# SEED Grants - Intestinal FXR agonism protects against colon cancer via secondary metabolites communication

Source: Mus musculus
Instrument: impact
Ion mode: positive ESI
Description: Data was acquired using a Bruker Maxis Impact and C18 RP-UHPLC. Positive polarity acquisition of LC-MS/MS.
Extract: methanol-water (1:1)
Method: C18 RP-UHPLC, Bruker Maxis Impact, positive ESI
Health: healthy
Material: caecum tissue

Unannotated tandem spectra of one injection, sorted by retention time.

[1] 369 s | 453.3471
(95.0859, 2.42);(121.0993, 2.23);(140.0695, 1.66);(175.1220, 55.96);(176.1255, 6.61);(182.0952, 10.45);(183.1022, 100.00);(184.1054, 3.14);(197.1223, 2.45);(397.3083, 1.55)

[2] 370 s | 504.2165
(122.0278, 4.15);(151.9845, 5.44);(183.1024, 10.33);(196.1120, 7.65);(197.1179, 100.00);(198.1218, 10.53);(234.1274, 8.53);(235.1336, 32.84);(236.1388, 6.47);(241.0276, 5.70)

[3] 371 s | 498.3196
(183.1017, 31.30);(197.1177, 18.04);(211.1339, 26.34);(220.1082, 7.42);(221.1167, 9.20);(228.0864, 11.11);(229.0902, 100.00);(230.0911, 22.72);(385.2340, 15.23);(498.3164, 38.38)

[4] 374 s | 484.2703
(104.1082, 13.12);(183.1019, 18.03);(184.0728, 56.98);(196.1125, 12.18);(197.1178, 100.00);(198.1208, 10.12);(210.1299, 7.18);(211.1339, 74.66);(212.1409, 13.67);(484.2689, 43.87)

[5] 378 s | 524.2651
(234.1261, 12.02);(235.1324, 100.00);(236.1411, 29.03);(249.1459, 13.20);(250.1549, 16.31);(251.1296, 41.94);(297.1213, 12.74);(389.1769, 25.07);(522.2834, 32.52);(524.2639, 58.69)

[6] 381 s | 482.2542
(122.0271, 44.21);(151.9820, 17.77);(183.1041, 31.74);(196.1123, 26.61);(197.1185, 100.00);(198.1216, 22.16);(211.1339, 80.86);(235.1344, 26.27);(241.0327, 24.08);(482.2526, 54.10)

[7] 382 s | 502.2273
(182.0972, 3.81);(183.1025, 30.08);(184.1066, 4.04);(196.1094, 1.55);(214.0663, 7.01);(228.0836, 6.84);(229.0900, 100.00);(230.0930, 14.70);(231.0882, 3.42);(455.2311, 2.07)

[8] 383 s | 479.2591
(122.0262, 19.84);(126.0217, 12.15);(164.0710, 15.92);(167.0689, 13.51);(181.0854, 19.62);(183.1022, 100.00);(197.1177, 40.43);(209.0794, 11.66);(235.1330, 16.74);(274.1438, 16.56)

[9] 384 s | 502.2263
(182.0962, 5.15);(183.1024, 34.25);(184.1050, 5.52);(196.1103, 2.24);(214.0664, 8.04);(228.0831, 11.44);(229.0899, 100.00);(230.0929, 13.53);(231.0866, 3.62);(455.2287, 1.36)

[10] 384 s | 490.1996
(181.0869, 1.84);(182.0917, 1.05);(183.1016, 1.88);(197.1177, 1.26);(216.0557, 10.93);(217.0634, 100.00);(218.0656, 13.94);(219.0603, 21.79);(220.0650, 2.59)

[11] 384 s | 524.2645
(235.1335, 26.32);(236.1048, 6.43);(236.1388, 11.98);(237.1456, 3.47);(250.1206, 7.70);(251.1275, 100.00);(252.1317, 16.82);(274.1450, 9.00);(275.1445, 4.15);(524.2676, 16.96)

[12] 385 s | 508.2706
(183.1028, 4.15);(211.1372, 3.41);(219.1027, 1.85);(220.1099, 7.79);(234.1285, 10.74);(235.1336, 89.79);(236.1398, 48.61);(237.1425, 8.77);(268.1314, 6.88);(508.2697, 100.00)

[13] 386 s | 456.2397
(182.0963, 10.03);(183.1021, 100.00);(184.1056, 13.83);(211.1325, 1.65);(282.2801, 2.23);(313.2723, 10.42);(314.2744, 2.03)

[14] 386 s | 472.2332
(181.0848, 2.85);(182.0973, 10.96);(183.1024, 100.00);(184.1045, 11.18);(196.1158, 1.83);(197.1186, 13.53);(198.1230, 4.26);(199.0973, 4.81);(211.1346, 2.33);(470.3213, 1.79)

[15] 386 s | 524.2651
(137.1318, 7.51);(183.1003, 10.77);(197.1197, 7.51);(220.1137, 9.91);(234.1257, 13.57);(235.1333, 100.00);(236.1399, 24.87);(251.1274, 36.96);(252.1301, 7.93);(524.2620, 46.80)

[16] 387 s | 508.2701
(194.1051, 1.53);(197.1167, 2.41);(220.1088, 6.19);(234.1264, 8.98);(235.1329, 100.00);(236.1404, 46.17);(237.1438, 6.37);(268.1313, 3.13);(506.2587, 1.47);(508.2690, 83.35)

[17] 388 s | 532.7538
(183.1034, 30.13);(197.1181, 25.27);(211.1321, 25.17);(237.1514, 14.50);(242.2811, 11.85);(253.1202, 25.37);(274.1408, 11.40);(297.1210, 32.37);(396.1854, 100.00);(396.6854, 41.21)

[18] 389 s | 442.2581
(196.1133, 7.69);(197.1180, 100.00);(198.1205, 13.38);(210.1286, 2.88);(211.1334, 32.08);(212.1386, 8.47);(316.1560, 1.56);(427.2362, 5.68);(428.2413, 2.90);(442.2580, 35.18)

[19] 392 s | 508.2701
(219.1049, 1.35);(220.1100, 5.77);(221.1156, 2.09);(233.1183, 1.04);(234.1272, 10.78);(235.1335, 100.00);(236.1403, 54.35);(237.1437, 7.82);(268.1314, 4.75);(508.2695, 90.87)

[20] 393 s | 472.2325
(182.0959, 12.89);(183.1021, 100.00);(184.1058, 12.92);(185.1106, 1.47);(197.1165, 12.35);(198.1228, 1.41);(199.0957, 4.22);(211.1323, 1.76);(469.2278, 1.72);(470.2132, 2.45)

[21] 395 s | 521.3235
(157.0605, 6.97);(184.0723, 100.00);(185.0769, 4.57);(220.1106, 9.55);(234.1306, 4.56);(235.1332, 48.49);(236.1396, 13.59);(251.1291, 13.22);(256.2641, 17.81);(339.2870, 8.48)

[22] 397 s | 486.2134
(155.0842, 3.09);(183.0791, 3.98);(183.1024, 2.44);(197.1179, 50.29);(198.1218, 8.58);(199.0737, 6.82);(211.1338, 2.49);(212.0702, 6.80);(213.0765, 100.00);(214.0800, 11.38)

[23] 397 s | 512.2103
(211.1361, 12.78);(227.1282, 24.00);(235.1339, 26.12);(236.1384, 32.81);(238.0685, 14.71);(239.0744, 57.08);(240.0813, 34.01);(509.2704, 32.59);(510.2796, 16.64);(512.2138, 100.00)

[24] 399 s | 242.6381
(131.0500, 5.62);(156.0430, 7.14);(181.0897, 8.01);(182.0939, 18.42);(183.1022, 100.00);(184.1039, 14.86);(188.0680, 5.90);(196.1141, 7.92);(197.1179, 84.13);(198.1224, 11.98)

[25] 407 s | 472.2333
(164.0719, 2.45);(182.0952, 11.65);(183.1020, 100.00);(184.1054, 14.61);(189.1009, 29.13);(197.1172, 17.09);(198.1203, 2.49);(199.0975, 3.73);(324.6664, 3.85);(470.3977, 2.29)

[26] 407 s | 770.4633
(182.0912, 6.55);(183.1018, 100.00);(184.1068, 11.67);(299.1056, 5.33);(520.3826, 7.20);(605.4004, 16.98);(606.3972, 4.22);(623.4067, 9.80);(624.4150, 3.67);(752.4526, 4.53)

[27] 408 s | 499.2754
(196.1128, 4.62);(197.1185, 40.21);(198.1180, 5.39);(210.1265, 6.15);(211.1331, 100.00);(212.1379, 12.12);(277.1746, 5.65);(482.2498, 6.30);(496.2636, 8.10);(497.2715, 4.25)

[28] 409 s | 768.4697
(182.0976, 10.22);(183.1019, 100.00);(184.1052, 14.04);(197.1188, 8.72);(211.1321, 7.97);(445.3654, 33.06);(446.3680, 11.91);(605.3960, 32.50);(606.3948, 12.81);(623.4042, 10.40)

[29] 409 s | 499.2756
(183.0997, 5.75);(196.1146, 5.96);(197.1183, 50.49);(198.1229, 17.05);(210.1266, 24.30);(211.1336, 100.00);(212.1351, 7.03);(242.1156, 5.56);(481.2501, 5.32);(482.2504, 5.20)

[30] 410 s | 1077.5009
(210.1292, 11.60);(211.1330, 100.00);(212.1373, 13.84);(482.2546, 3.28);(723.4081, 2.58);(724.4080, 16.20);(725.4106, 7.45);(997.5446, 12.92);(998.5490, 10.20);(999.5551, 2.36)
